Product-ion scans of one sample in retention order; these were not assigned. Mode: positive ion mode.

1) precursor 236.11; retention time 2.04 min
223.51	17
219.14	18
218.00	99
208.10	100
193.87	33
192.14	58
191.03	21
172.95	28
145.11	18
124.26	21

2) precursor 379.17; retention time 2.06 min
361.11	29
360.18	56
347.31	18
304.17	100
303.28	52
302.18	15
295.13	98
294.11	62
211.06	17
210.03	17

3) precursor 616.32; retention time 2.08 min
606.46	24
599.37	22
598.27	68
597.27	100
587.19	21
571.28	44
569.31	27
459.22	26
415.18	29
375.24	32

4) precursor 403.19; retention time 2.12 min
387.02	22
386.21	100
385.38	56
376.12	32
360.07	23
359.11	28
358.00	20
357.17	23
264.18	35
140.07	19

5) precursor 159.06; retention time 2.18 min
116.92	42
102.92	11
98.94	100
90.87	11
60.92	5
56.90	16

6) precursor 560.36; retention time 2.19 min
542.91	22
542.16	44
541.27	72
516.35	22
515.17	25
389.13	64
375.28	29
371.16	78
349.18	42
331.11	100

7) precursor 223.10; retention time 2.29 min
222.93	18
207.11	26
205.02	100
198.98	12
195.07	14
191.10	14
180.93	68
176.97	75
166.98	10
164.97	20

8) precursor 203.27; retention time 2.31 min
184.99	58
174.96	81
173.04	24
161.01	100
158.99	96
157.02	70
147.01	55
134.87	28
116.86	43
106.90	34

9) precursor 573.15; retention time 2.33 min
563.33	25
555.25	71
554.37	100
529.27	31
527.18	34
526.29	32
504.87	38
451.22	29
415.22	23
331.14	33

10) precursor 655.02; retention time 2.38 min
644.95	9
637.32	23
636.31	100
622.30	11
611.32	11
610.34	19
609.06	12
607.91	9
595.33	13
375.30	10

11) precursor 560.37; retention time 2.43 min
543.15	24
542.30	42
541.33	51
515.21	32
389.14	65
375.13	34
371.15	81
349.12	29
332.26	21
331.12	100

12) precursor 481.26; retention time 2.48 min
464.27	11
463.27	89
462.42	57
438.30	22
437.28	100
436.16	26
435.07	17
420.31	17
407.16	11
393.10	11

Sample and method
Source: Ralstonia solanacearum
Instrument: LTQ FT
Sample: extract: butanol; strain: GMI1000; treatment: monoculture (grown alone)
Title: Peanut Pathogen Interactions
MassIVE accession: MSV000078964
